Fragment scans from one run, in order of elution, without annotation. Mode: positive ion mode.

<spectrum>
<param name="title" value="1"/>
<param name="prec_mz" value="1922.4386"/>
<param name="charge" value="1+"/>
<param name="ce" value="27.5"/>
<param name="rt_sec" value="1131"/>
<mz>337.2736 351.2308 619.4695 643.4734 645.4893 647.5083 667.4753 669.4877 670.4896 717.4838 947.7132 948.7173 997.7288 998.7324</mz>
<rel>3 6 4 7 7 12 6 45 12 9 61 22 100 43</rel>
</spectrum>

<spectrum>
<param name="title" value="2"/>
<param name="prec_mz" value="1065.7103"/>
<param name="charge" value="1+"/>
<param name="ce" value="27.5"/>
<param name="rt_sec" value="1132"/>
<mz>91.9475 91.9527 184.0749 189.0735 351.2249 383.1413 585.9481 669.4899 997.7299</mz>
<rel>9 28 10 11 16 10 9 55 100</rel>
</spectrum>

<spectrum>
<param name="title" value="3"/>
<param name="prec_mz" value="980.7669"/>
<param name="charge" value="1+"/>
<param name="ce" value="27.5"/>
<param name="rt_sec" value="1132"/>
<mz>81.0701 91.0547 91.9536 93.0703 95.0859 119.0858 121.1021 131.0864 133.1013 219.8746 296.3368 365.6689 635.5013 907.4709</mz>
<rel>57 66 86 52 100 76 51 58 61 43 47 46 55 49</rel>
</spectrum>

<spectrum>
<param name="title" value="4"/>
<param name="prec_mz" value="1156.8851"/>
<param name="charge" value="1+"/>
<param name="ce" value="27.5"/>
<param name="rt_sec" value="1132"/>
<mz>86.0968 91.9527 98.8636 125.0006 184.0740 299.7845 364.1866 409.1330</mz>
<rel>8 22 5 5 100 5 5 4</rel>
</spectrum>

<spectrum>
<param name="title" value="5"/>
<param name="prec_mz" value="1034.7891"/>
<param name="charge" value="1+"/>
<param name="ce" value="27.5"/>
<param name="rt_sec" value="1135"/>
<mz>91.9505 147.8385 272.7519 564.2253 635.6123 861.8713</mz>
<rel>100 19 19 21 20 26</rel>
</spectrum>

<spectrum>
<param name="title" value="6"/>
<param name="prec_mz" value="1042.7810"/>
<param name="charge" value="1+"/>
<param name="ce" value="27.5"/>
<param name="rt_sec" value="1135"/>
<mz>79.0546 81.0701 91.0545 91.9486 91.9545 93.0702 95.0861 105.0703 119.0859 131.0862 133.1018 184.0739 226.9517 697.5198</mz>
<rel>76 71 100 85 63 92 61 67 92 73 69 58 60 60</rel>
</spectrum>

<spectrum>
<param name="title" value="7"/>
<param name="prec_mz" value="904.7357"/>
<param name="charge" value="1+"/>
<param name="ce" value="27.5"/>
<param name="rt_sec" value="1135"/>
<mz>76.1036 91.9483 91.9542 184.0755 349.0171 607.2158 711.9140</mz>
<rel>36 60 100 44 40 42 42</rel>
</spectrum>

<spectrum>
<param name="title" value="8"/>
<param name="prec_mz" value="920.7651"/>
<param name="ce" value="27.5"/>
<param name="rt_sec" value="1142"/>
<mz>67.0547 81.0701 83.0862 91.0547 91.9488 91.9552 93.0702 95.0862 109.1016 121.1014 133.1014 226.9515 526.4455 626.5139</mz>
<rel>40 46 29 37 100 45 39 56 35 37 34 49 30 30</rel>
</spectrum>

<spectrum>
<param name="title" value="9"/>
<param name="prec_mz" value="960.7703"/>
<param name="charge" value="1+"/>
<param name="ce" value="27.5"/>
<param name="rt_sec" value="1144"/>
<mz>91.9526 95.0860 529.3409 546.2128 551.2736 733.4563 767.8624</mz>
<rel>100 29 23 24 24 26 26</rel>
</spectrum>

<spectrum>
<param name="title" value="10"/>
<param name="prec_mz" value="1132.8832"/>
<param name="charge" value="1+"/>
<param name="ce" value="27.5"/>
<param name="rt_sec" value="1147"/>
<mz>86.0967 91.9490 91.9553 104.1080 125.0006 184.0739 378.7798 912.1476 1003.2722</mz>
<rel>6 17 5 3 2 100 2 3 3</rel>
</spectrum>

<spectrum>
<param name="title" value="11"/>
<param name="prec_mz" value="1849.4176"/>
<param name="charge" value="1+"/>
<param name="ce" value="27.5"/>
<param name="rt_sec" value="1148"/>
<mz>227.5546 274.9943 425.1841 541.3135 553.5815 563.3394 669.4977 685.0593 973.7333 974.7341 990.8906 1019.4446 1098.9661 1162.2598</mz>
<rel>23 23 27 24 25 24 37 24 100 52 25 27 25 28</rel>
</spectrum>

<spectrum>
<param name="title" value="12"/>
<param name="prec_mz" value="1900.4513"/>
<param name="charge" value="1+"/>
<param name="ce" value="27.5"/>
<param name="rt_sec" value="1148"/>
<mz>215.3548 244.4935 249.9644 279.2147 316.2532 320.6739 322.5212 336.0135 454.2614 645.4932 946.3591 973.7315 1094.7618</mz>
<rel>31 32 41 37 38 48 38 43 45 66 55 100 48</rel>
</spectrum>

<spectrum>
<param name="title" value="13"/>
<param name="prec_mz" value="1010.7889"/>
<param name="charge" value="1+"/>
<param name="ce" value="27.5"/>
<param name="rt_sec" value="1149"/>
<mz>91.9480 91.9542 139.1474 966.6914</mz>
<rel>51 100 32 32</rel>
</spectrum>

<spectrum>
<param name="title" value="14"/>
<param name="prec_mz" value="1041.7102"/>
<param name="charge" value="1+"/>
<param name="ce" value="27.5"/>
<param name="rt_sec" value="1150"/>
<mz>91.9531 120.0187 163.1433 178.9167 197.9275 337.2716 526.4343 645.4840 647.4980 669.4808 973.7308</mz>
<rel>21 6 6 6 6 6 7 28 7 26 100</rel>
</spectrum>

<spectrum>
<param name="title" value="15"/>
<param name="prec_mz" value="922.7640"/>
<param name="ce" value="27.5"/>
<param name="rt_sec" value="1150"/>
<mz>67.0546 81.0703 82.0735 91.9532 93.0702 95.0861 107.0858 109.1018 123.1170 148.9918 275.7964 576.0002 694.9335</mz>
<rel>100 88 38 98 37 68 43 40 32 33 37 37 35</rel>
</spectrum>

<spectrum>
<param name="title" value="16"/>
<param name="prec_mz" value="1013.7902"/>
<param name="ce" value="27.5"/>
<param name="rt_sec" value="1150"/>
<mz>78.0961 80.0391 81.0702 91.9501 91.9549 123.9425 219.1757 643.9363</mz>
<rel>41 32 53 100 45 42 100 48</rel>
</spectrum>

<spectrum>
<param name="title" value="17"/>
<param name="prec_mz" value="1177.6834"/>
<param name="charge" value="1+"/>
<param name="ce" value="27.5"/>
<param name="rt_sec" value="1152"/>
<mz>90.9768 91.9526 111.8857 135.9328 158.9645 645.4825 914.3970 973.7164</mz>
<rel>100 54 13 16 96 17 18 22</rel>
</spectrum>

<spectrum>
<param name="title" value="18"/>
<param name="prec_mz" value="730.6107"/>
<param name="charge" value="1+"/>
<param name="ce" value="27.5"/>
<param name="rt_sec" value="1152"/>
<mz>74.0049 83.0126 91.9531 147.9323 150.1503 175.9230 209.8480 351.6701 634.5495</mz>
<rel>21 20 100 27 24 25 27 28 27</rel>
</spectrum>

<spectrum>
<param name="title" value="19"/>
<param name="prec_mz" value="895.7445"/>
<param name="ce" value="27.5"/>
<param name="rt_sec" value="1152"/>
<mz>67.0545 71.0859 81.0703 91.9479 91.9541 95.0862 121.1018 152.0180 169.9208 176.1500 548.4747 549.4807 702.2703 893.7489</mz>
<rel>50 32 65 70 100 57 46 32 31 30 51 35 33 36</rel>
</spectrum>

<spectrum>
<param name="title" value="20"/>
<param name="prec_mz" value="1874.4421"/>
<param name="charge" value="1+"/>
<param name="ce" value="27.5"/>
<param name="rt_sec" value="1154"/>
<mz>351.2318 623.5025 643.4725 645.4875 646.4877 647.4979 669.4866 670.4895 671.5054 693.4903 923.7128 924.7175 973.7275 974.7338</mz>
<rel>11 7 9 25 9 7 30 7 7 9 66 32 100 57</rel>
</spectrum>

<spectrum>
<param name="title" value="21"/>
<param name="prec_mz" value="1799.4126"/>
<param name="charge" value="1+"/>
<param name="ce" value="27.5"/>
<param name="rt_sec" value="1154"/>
<mz>153.3243 158.4618 240.6794 277.4121 571.9209 771.9625 897.7040 898.7136 923.7178 924.7072 971.8370 973.7339 1425.8411 1456.9874</mz>
<rel>15 18 20 20 27 31 100 29 74 41 33 85 30 28</rel>
</spectrum>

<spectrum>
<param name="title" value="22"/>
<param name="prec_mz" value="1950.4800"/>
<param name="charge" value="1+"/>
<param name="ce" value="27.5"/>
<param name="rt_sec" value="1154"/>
<mz>153.0996 202.7890 205.3738 207.0899 247.7375 248.2155 453.3424 532.5543 719.4185 973.7355 999.7505 1214.3981 1680.2577</mz>
<rel>22 27 20 21 27 27 34 33 31 90 100 33 42</rel>
</spectrum>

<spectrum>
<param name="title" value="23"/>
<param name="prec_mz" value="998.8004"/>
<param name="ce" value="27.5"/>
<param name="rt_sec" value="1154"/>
<mz>91.9535 112.9488 120.0787 204.0163 580.7913 807.7766</mz>
<rel>100 37 37 44 44 48</rel>
</spectrum>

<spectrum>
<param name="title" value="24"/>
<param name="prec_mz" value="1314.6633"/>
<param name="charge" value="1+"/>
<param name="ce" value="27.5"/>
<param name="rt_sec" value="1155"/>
<mz>90.9769 91.9508 96.8897 158.9647 226.9522 592.6089 831.3724 1056.6936</mz>
<rel>33 100 19 35 33 26 22 23</rel>
</spectrum>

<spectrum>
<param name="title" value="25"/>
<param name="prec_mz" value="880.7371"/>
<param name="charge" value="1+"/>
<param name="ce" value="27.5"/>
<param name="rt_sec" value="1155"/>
<mz>76.9526 81.0701 82.9830 91.9492 130.8257 178.1131 184.0747 295.1556 321.1678 374.0847 425.4615 539.8748</mz>
<rel>41 68 39 100 48 47 66 44 50 53 45 59</rel>
</spectrum>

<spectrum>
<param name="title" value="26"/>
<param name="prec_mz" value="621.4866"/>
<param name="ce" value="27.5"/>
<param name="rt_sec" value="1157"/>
<mz>67.0547 69.9590 71.0501 73.9203 81.0702 83.0862 91.0547 91.9520 93.0706 95.0860 97.1013 133.1016 135.1172 604.3052</mz>
<rel>61 29 29 26 78 41 50 100 78 63 39 32 36 36</rel>
</spectrum>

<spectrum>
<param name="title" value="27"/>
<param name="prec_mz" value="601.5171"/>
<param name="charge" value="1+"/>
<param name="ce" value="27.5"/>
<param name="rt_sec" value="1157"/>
<mz>67.0546 69.0703 81.0702 83.0858 91.9483 91.9542 93.0705 95.0860 109.1016 121.1019 135.1177 254.9638 345.8364 601.5141</mz>
<rel>64 55 100 45 60 89 49 92 62 41 67 40 43 50</rel>
</spectrum>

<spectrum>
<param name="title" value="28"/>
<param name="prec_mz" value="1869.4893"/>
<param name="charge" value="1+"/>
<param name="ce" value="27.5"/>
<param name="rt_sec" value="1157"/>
<mz>155.0186 194.2687 202.1626 223.0589 252.2638 259.3968 294.3212 478.2833 699.9623 778.7383</mz>
<rel>47 66 62 68 74 69 73 94 86 100</rel>
</spectrum>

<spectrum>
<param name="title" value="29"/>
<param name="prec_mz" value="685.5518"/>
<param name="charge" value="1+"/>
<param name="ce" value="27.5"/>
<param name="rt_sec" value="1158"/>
<mz>67.9491 91.9489 91.9550 121.0264 254.7298 317.2091 326.3936 685.5500</mz>
<rel>22 62 43 23 27 100 30 69</rel>
</spectrum>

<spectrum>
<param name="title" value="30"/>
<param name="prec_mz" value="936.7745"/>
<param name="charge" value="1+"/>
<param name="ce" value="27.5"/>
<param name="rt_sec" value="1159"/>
<mz>68.7953 70.5994 71.4891 84.7193 91.9476 91.9538 154.4439 290.1558</mz>
<rel>22 26 23 23 47 100 27 27</rel>
</spectrum>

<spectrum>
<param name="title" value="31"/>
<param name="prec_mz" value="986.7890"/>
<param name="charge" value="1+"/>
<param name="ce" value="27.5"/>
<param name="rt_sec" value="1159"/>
<mz>69.4278 71.8774 91.9532 138.7351 177.7192 243.4709 246.5526 266.6148</mz>
<rel>23 22 100 23 25 30 23 23</rel>
</spectrum>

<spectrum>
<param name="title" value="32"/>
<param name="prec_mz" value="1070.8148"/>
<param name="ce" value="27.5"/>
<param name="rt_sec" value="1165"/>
<mz>81.0698 91.9486 91.9545 167.0316 596.7690 662.2154 736.3788 804.1858</mz>
<rel>28 100 54 31 36 32 41 36</rel>
</spectrum>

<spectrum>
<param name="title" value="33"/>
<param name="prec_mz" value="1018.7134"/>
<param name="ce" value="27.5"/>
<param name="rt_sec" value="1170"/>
<mz>91.9476 91.9542 103.9662 304.1896 310.3101 622.4991 662.1520 781.4409 950.7346 989.6718</mz>
<rel>16 34 9 11 11 13 10 12 100 11</rel>
</spectrum>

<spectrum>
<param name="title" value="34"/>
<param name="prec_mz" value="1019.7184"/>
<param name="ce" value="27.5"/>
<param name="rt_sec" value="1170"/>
<mz>91.9483 91.9542 132.9429 204.9342 240.9229 636.0245 728.4373 817.8011 933.2410 951.7269</mz>
<rel>73 88 34 41 39 33 35 35 40 100</rel>
</spectrum>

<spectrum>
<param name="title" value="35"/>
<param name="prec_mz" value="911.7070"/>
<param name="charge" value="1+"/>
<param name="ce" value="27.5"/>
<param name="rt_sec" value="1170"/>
<mz>82.9836 84.9574 91.9511 105.0635 504.9123 911.7050</mz>
<rel>19 20 100 17 23 79</rel>
</spectrum>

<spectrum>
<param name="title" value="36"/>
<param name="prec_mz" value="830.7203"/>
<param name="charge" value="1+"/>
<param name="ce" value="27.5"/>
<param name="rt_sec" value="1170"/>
<mz>78.9781 91.9510 95.0859 184.0742 533.4548 610.8702</mz>
<rel>26 100 29 55 44 34</rel>
</spectrum>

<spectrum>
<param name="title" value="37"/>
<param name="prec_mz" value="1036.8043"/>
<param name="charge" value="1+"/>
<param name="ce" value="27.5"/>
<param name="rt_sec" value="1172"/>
<mz>91.9487 91.9550 269.3056 467.0776</mz>
<rel>100 58 30 31</rel>
</spectrum>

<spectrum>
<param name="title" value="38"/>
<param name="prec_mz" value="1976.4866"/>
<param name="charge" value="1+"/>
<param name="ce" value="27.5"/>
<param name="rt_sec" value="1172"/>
<mz>144.9017 174.8514 183.2924 236.4480 268.1974 331.6571 372.1686 671.5038 685.3889 999.7512 1000.7478 1414.1681 1814.7760 1848.7617</mz>
<rel>7 7 8 9 10 9 12 28 13 100 36 14 15 15</rel>
</spectrum>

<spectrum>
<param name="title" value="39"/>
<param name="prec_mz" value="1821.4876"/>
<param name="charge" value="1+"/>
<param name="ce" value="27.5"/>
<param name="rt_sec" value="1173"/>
<mz>134.2673 149.6004 198.6184 354.1063 364.3842 435.2621 481.2726 668.5805 953.6087</mz>
<rel>52 51 65 76 80 72 81 92 100</rel>
</spectrum>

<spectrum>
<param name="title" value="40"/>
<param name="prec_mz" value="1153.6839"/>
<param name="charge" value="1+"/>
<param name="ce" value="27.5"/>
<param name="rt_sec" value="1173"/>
<mz>88.9675 90.9769 91.9530 158.9648 278.0193 308.2601 328.9190 518.8325 541.4756 607.7258</mz>
<rel>11 49 100 33 12 10 11 14 17 14</rel>
</spectrum>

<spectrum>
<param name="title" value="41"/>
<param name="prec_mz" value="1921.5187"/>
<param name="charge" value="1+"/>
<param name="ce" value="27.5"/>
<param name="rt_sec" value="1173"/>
<mz>132.4368 132.7339 196.7971 1014.3541 1848.9373</mz>
<rel>44 55 59 96 100</rel>
</spectrum>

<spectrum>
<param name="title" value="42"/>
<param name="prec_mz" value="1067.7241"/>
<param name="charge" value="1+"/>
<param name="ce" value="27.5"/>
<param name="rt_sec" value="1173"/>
<mz>91.9478 91.9530 92.8731 184.0747 537.4073 671.5032 800.3284 931.1008 999.7524</mz>
<rel>22 53 18 19 20 51 23 19 100</rel>
</spectrum>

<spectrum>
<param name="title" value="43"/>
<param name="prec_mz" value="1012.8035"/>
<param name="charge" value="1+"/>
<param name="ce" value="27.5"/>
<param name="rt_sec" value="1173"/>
<mz>91.9493 117.9255 178.0392 641.0121 696.6545 808.0194</mz>
<rel>100 25 26 27 27 27</rel>
</spectrum>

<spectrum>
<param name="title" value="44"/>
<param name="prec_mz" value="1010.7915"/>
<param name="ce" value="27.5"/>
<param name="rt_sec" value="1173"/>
<mz>91.4112 91.9535 109.1714 154.5928 184.8951 191.4281 407.7936</mz>
<rel>22 100 24 24 28 28 26</rel>
</spectrum>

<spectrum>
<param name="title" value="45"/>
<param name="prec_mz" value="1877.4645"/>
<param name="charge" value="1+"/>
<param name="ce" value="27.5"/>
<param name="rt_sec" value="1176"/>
<mz>623.5101 645.4879 647.5059 671.5046 695.5057 899.7054 925.7281 926.7365 950.7419 973.7308 974.7348 975.7437 1000.7520 1001.7626</mz>
<rel>12 36 13 20 11 11 54 12 16 19 23 100 14 17</rel>
</spectrum>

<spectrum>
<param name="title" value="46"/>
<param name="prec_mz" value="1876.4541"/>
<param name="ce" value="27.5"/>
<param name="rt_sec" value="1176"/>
<mz>185.5273 303.5667 349.9940 430.2746 645.4934 925.7334 940.0587 949.7236 973.7304 990.2982 999.7471 1134.7975 1183.7695 1352.4961</mz>
<rel>26 25 25 27 64 40 33 55 100 31 82 36 34 35</rel>
</spectrum>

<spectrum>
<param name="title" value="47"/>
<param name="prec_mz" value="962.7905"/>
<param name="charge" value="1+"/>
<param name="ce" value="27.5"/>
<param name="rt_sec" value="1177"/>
<mz>91.9481 91.9535 99.0381 119.9474 222.8683 271.1560 301.0030 312.9877 954.1880</mz>
<rel>90 100 42 39 46 39 43 44 45</rel>
</spectrum>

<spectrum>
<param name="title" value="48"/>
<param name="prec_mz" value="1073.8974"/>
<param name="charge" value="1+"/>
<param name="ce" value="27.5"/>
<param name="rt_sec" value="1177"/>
<mz>86.0971 91.9489 91.9550 124.0681 125.0010 176.9234 184.0739 201.9910 298.0784 514.0522 646.0148 737.7319</mz>
<rel>7 12 7 4 4 4 100 4 4 4 4 5</rel>
</spectrum>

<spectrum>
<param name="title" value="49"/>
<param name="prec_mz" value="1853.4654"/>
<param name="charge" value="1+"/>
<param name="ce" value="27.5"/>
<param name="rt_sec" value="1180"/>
<mz>599.5093 621.4893 645.4932 646.4859 666.6241 671.5012 925.7256 926.7346 949.7290 950.7352 951.7386 976.7541 1439.4349 1480.5248</mz>
<rel>15 25 40 21 13 28 87 54 53 66 100 18 16 15</rel>
</spectrum>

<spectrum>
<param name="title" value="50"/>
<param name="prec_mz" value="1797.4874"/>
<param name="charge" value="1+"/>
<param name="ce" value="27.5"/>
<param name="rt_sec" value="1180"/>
<mz>129.7235 196.7968 203.1800 219.0686 220.9380 245.3807 441.8728 599.5115 694.2388 1639.2399</mz>
<rel>36 48 59 51 49 52 62 100 90 98</rel>
</spectrum>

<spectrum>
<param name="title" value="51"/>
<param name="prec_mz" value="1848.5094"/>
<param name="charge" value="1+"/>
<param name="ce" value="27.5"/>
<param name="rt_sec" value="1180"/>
<mz>129.6274 273.5818 479.3111 727.0428 932.7538 1266.8049</mz>
<rel>54 67 100 76 91 98</rel>
</spectrum>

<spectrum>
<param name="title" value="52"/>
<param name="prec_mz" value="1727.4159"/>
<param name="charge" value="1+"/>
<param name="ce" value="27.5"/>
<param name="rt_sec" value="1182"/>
<mz>129.7970 234.5215 277.6140 400.2982 415.9631 564.2497 899.7162 900.7100 925.7333 926.7313 1197.5737 1417.7084 1682.2817</mz>
<rel>19 28 27 30 30 39 85 43 88 100 48 38 42</rel>
</spectrum>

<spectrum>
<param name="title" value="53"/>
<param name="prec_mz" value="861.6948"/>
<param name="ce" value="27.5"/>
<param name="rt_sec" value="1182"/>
<mz>91.9524 120.9547 158.1515 497.0016 536.7975 591.1375 802.0046 861.6882</mz>
<rel>100 24 26 26 33 27 33 76</rel>
</spectrum>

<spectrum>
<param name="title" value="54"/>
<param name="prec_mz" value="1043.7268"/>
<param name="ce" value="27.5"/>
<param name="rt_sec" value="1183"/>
<mz>91.9501 207.1892 244.3053 351.2323 440.0280 625.5285 647.4980 650.9320 850.2961 975.7385</mz>
<rel>48 13 14 20 14 20 27 16 15 100</rel>
</spectrum>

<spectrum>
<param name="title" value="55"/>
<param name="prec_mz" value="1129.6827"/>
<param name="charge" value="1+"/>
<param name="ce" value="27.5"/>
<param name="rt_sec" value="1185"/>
<mz>90.9770 91.9485 91.9544 98.1202 121.9492 158.9643 226.9528 245.9668 378.4391 782.9128 883.1967 925.7191 1057.5887</mz>
<rel>93 32 30 17 17 100 47 19 17 20 17 27 21</rel>
</spectrum>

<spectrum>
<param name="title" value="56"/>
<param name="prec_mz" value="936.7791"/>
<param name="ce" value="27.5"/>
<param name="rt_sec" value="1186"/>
<mz>91.9486 91.9546 208.9109 216.9129 349.3565 502.2199 775.9214 867.1918</mz>
<rel>100 63 35 37 36 34 40 39</rel>
</spectrum>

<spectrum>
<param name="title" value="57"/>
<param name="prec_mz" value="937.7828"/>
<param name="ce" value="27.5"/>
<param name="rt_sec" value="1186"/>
<mz>91.9519 131.8775 337.9563 368.0827 587.4947</mz>
<rel>100 20 20 19 22</rel>
</spectrum>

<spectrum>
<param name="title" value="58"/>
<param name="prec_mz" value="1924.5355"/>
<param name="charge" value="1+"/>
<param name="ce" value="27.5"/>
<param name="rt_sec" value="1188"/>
<mz>134.0583 225.9920 243.2469 248.1119 300.7701 339.2929 550.9083 649.5221 829.7415 926.4552</mz>
<rel>32 38 37 46 44 100 57 69 57 52</rel>
</spectrum>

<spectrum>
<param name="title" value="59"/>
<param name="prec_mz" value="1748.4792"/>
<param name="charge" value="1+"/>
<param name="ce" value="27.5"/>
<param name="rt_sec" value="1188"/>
<mz>135.1159 219.3668 239.9478 293.1162 387.6147 573.4846 575.5084 756.4627 949.9536 983.4172 1272.8241 1288.5679 1332.7482 1669.4098</mz>
<rel>49 48 50 59 66 87 100 66 66 67 75 69 89 74</rel>
</spectrum>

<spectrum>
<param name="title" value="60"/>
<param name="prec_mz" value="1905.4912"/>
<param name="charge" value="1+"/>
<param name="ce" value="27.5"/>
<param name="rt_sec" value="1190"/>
<mz>236.5994 327.6318 333.3076 375.6601 460.5775 671.5143 951.7393 952.7389 975.7365 976.7594 977.7546 1027.7810 1091.4392 1570.0901</mz>
<rel>47 42 49 50 52 68 100 94 76 69 82 77 60 66</rel>
</spectrum>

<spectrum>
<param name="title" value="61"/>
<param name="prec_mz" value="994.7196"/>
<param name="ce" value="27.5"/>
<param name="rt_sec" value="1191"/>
<mz>81.0703 91.0549 91.9489 91.9551 95.0859 105.0700 106.0045 106.8481 119.0858 163.8059 343.3457 453.2636 630.1176 926.7263</mz>
<rel>50 35 100 53 43 41 26 29 39 30 31 34 29 99</rel>
</spectrum>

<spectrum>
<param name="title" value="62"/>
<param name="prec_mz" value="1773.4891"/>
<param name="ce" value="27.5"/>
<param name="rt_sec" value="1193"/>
<mz>123.1159 128.0929 129.4117 133.1014 145.3509 201.3172 347.2874 379.4267 549.4913 575.5042 599.5039 1031.3857 1639.9966</mz>
<rel>15 14 12 13 13 18 22 18 69 36 100 31 32</rel>
</spectrum>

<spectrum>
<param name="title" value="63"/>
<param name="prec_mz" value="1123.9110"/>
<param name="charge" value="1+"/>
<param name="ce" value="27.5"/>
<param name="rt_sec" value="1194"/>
<mz>86.0968 88.8929 91.9534 184.0740 547.2656 635.0289 951.4246</mz>
<rel>9 4 18 100 4 5 4</rel>
</spectrum>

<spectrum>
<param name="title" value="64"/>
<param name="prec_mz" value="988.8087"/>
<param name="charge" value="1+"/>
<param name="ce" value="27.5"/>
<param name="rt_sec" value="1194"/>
<mz>91.9497 91.9559 313.9222 436.2224 827.1119 852.4379 965.3298</mz>
<rel>100 33 27 26 32 26 24</rel>
</spectrum>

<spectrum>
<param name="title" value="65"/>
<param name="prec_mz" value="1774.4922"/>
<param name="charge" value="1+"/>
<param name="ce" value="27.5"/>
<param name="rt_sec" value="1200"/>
<mz>123.1171 133.1013 171.1173 239.2388 263.2389 311.2373 313.2732 337.2760 573.4877 575.5052 576.5097 597.4935 623.5095 647.5081</mz>
<rel>8 9 6 7 11 7 11 11 12 100 31 17 10 9</rel>
</spectrum>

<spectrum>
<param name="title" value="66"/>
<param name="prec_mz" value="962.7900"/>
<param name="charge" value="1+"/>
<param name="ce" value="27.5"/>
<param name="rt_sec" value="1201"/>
<mz>91.9476 91.9540 119.0835 126.8803 267.1507 406.0535 498.9086 572.7677 728.9984</mz>
<rel>47 100 24 24 29 29 29 32 33</rel>
</spectrum>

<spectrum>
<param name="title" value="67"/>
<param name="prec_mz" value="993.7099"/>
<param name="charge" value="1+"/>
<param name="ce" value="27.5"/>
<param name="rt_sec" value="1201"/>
<mz>91.9499 102.8588 109.1019 351.2301 422.4552 447.7821 575.5051 597.4835 645.4860 647.5132 669.4854 669.7471 925.5588 925.7286</mz>
<rel>19 6 5 7 5 5 10 18 7 8 15 4 6 100</rel>
</spectrum>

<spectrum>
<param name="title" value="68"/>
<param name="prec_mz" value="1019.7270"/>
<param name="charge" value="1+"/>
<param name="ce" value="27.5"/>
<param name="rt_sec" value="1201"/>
<mz>81.0707 91.9523 95.0857 103.0266 125.9873 351.2338 601.5232 623.5007 647.4999 669.4873 671.4995 951.7449</mz>
<rel>4 33 3 4 3 5 6 15 11 11 12 100</rel>
</spectrum>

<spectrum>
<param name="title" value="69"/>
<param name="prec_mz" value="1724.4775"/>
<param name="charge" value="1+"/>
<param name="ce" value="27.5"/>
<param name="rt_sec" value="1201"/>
<mz>123.1170 138.9579 217.8496 258.8864 270.5380 356.5197 573.4893 574.4997 575.5061 579.0223 597.4888 598.4946 654.7918</mz>
<rel>33 24 31 29 36 32 80 49 100 38 63 45 36</rel>
</spectrum>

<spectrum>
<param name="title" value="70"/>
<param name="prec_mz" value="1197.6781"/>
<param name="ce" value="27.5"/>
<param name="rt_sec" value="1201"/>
<mz>90.9771 91.9516 158.9648 179.8512 226.9529 265.2907 295.9944 450.0128 779.7919 925.7172</mz>
<rel>41 100 53 14 49 18 15 17 18 60</rel>
</spectrum>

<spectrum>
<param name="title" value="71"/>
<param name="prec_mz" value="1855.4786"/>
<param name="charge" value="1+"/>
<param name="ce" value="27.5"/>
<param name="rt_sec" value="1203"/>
<mz>351.2295 575.5025 597.4869 601.5226 623.5042 645.4885 647.5029 669.4882 670.4967 671.5048 925.7287 926.7331 951.7448 952.7480</mz>
<rel>9 10 13 7 14 10 13 24 7 8 88 42 100 42</rel>
</spectrum>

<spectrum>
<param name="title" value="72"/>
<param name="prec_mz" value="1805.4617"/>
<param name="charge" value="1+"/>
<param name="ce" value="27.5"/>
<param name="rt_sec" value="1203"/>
<mz>351.2326 575.5027 597.4856 623.5016 647.5031 669.4874 875.7133 876.7123 901.7278 902.7358 925.7276 926.7326 951.7444 952.7487</mz>
<rel>10 13 21 13 12 25 33 18 48 28 100 51 96 46</rel>
</spectrum>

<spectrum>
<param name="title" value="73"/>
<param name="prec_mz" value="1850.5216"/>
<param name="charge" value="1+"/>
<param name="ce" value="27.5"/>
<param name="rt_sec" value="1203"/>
<mz>133.1013 135.1171 149.1324 263.2385 311.2373 339.2917 575.5061 576.5106 601.5214 602.5283 623.5078 625.5229 647.5002 649.5233</mz>
<rel>16 20 15 16 16 27 100 29 90 23 19 22 39 22</rel>
</spectrum>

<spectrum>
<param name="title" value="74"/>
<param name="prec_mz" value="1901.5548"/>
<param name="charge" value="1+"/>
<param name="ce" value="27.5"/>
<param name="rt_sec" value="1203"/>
<mz>136.5983 143.3714 179.8514 186.9291 187.1465 227.9181 299.2378 312.9226 353.4043 450.9627 468.6782 601.5197 681.0674 1019.0801</mz>
<rel>50 46 57 64 61 67 64 70 67 76 93 97 100 100</rel>
</spectrum>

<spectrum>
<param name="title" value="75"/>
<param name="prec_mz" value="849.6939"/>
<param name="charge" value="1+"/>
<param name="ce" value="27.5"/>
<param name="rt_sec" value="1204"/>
<mz>63.9150 91.9538 375.8456 593.4562 783.7261 849.6883</mz>
<rel>16 60 23 29 22 100</rel>
</spectrum>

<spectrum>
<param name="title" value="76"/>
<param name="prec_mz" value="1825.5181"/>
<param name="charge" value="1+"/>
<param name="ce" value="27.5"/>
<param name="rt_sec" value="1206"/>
<mz>135.1172 298.2446 339.2906 365.4115 494.6087 500.3067 575.5045 576.5158 597.4855 601.5248 647.5129 649.3333 862.8442 1161.4741</mz>
<rel>21 20 42 19 22 22 100 30 32 60 38 26 26 27</rel>
</spectrum>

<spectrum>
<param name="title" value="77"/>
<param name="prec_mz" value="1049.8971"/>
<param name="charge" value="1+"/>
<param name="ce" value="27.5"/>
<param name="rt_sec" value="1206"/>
<mz>86.0966 91.9509 125.0007 184.0739 264.2696 310.3130</mz>
<rel>7 11 3 100 2 3</rel>
</spectrum>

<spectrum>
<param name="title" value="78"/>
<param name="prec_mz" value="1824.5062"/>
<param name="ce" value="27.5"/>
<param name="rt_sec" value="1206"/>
<mz>139.8456 575.5074 647.5076 1098.1147 1144.7351 1408.9343</mz>
<rel>17 100 38 32 40 32</rel>
</spectrum>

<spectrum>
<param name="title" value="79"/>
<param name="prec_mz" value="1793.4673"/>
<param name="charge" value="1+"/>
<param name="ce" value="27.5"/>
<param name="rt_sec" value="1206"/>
<mz>169.1596 185.2698 485.6473 863.7150 889.7275 925.7302 926.7333 951.7462 952.7556 1430.3768</mz>
<rel>22 21 28 42 43 100 53 94 71 38</rel>
</spectrum>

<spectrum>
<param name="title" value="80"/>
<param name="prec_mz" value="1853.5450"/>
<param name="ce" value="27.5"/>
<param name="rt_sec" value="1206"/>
<mz>133.1024 136.3466 178.5955 191.2125 212.0756 244.7462 247.2079 331.6310 374.2357 547.1692 599.5103 1107.3348 1321.8306 1435.7860</mz>
<rel>52 40 46 53 64 70 79 75 65 74 92 100 99 87</rel>
</spectrum>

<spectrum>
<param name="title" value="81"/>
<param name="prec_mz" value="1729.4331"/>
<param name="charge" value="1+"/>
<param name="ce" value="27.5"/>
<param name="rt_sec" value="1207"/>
<mz>129.2394 199.4735 244.2287 379.9304 407.9794 442.4815 834.2427 875.7108 876.7207 1217.6630 1710.3793</mz>
<rel>10 10 13 15 17 17 18 100 57 19 20</rel>
</spectrum>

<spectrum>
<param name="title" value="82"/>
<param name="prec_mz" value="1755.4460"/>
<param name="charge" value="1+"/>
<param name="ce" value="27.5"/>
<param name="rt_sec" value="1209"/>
<mz>158.5275 194.5198 197.9348 217.7611 355.5817 408.7163 645.4929 846.5546 875.7175 876.7163 901.7246 902.7374 927.7457 929.4292</mz>
<rel>9 10 10 11 13 13 18 16 96 43 100 47 24 14</rel>
</spectrum>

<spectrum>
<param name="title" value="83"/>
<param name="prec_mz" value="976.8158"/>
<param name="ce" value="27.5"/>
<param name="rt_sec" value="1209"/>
<mz>79.0544 81.0701 83.0857 91.0545 91.9531 95.0858 109.1016 111.0806 119.0860 121.1020 160.1209 536.5192 620.5319 727.1855</mz>
<rel>38 100 36 46 90 74 41 41 39 60 32 35 37 36</rel>
</spectrum>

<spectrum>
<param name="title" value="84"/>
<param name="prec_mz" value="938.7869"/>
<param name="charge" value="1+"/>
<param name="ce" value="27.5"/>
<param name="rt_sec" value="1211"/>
<mz>91.9529 201.8790 624.4242 867.2852</mz>
<rel>100 24 25 30</rel>
</spectrum>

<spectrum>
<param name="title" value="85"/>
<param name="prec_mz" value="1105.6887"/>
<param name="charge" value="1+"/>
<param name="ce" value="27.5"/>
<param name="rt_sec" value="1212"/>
<mz>90.9770 91.9537 158.9646 196.1591 222.9895 226.9518 261.7238 499.8956 655.4445 688.5941 895.6823 901.2723 913.1726 1100.5579</mz>
<rel>100 27 77 7 9 23 9 10 9 10 9 12 10 10</rel>
</spectrum>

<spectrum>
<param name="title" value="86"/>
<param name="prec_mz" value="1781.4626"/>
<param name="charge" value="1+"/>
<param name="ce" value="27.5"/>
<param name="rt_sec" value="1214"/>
<mz>327.2307 337.2742 575.5003 597.4869 598.4900 619.4715 621.4872 645.4868 646.4938 875.7180 901.7285 901.9109 902.7327 927.7463</mz>
<rel>3 3 8 12 3 2 8 13 4 3 100 3 50 5</rel>
</spectrum>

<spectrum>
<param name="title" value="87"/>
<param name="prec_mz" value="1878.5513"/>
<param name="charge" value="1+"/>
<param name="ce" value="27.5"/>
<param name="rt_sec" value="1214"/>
<mz>137.3843 150.4925 156.3554 162.8453 165.6817 171.1179 179.9287 221.2502 230.6190 231.3768 339.2886 444.7960 473.6868 601.5305</mz>
<rel>42 48 43 44 36 44 44 49 44 59 100 53 68 62</rel>
</spectrum>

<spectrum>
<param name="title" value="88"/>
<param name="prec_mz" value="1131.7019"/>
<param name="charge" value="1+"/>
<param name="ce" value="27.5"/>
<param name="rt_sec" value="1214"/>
<mz>79.9548 88.0278 90.9769 91.9530 101.0924 104.9658 111.0851 158.9645 184.8778 226.9528 354.2377 927.7332</mz>
<rel>8 9 100 30 10 9 10 92 10 30 12 22</rel>
</spectrum>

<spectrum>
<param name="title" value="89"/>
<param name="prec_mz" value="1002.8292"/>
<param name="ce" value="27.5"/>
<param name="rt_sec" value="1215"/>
<mz>79.0544 91.9483 91.9546 99.0442 128.9749 213.8396 309.0062 562.8483</mz>
<rel>40 68 100 30 35 37 33 45</rel>
</spectrum>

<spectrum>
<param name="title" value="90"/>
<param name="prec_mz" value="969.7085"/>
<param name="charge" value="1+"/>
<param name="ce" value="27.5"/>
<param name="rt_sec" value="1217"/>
<mz>71.0041 91.9524 184.0724 575.5146 597.4861 645.4879 794.7634 901.7266</mz>
<rel>7 35 7 8 8 12 8 100</rel>
</spectrum>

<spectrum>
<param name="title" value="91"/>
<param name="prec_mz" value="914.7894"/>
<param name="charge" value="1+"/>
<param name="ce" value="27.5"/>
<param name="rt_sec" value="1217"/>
<mz>70.0271 91.9499 95.0859 135.9896 208.2372 264.2692 559.4049 698.7379</mz>
<rel>6 24 7 7 6 100 8 8</rel>
</spectrum>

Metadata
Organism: Mus musculus
Acquired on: Thermo Q Exactive Orbitrap
Material: blood plasma
Treatment: dimethyl fumarate
Medium: control diet
Sample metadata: diet: ctrl
Study: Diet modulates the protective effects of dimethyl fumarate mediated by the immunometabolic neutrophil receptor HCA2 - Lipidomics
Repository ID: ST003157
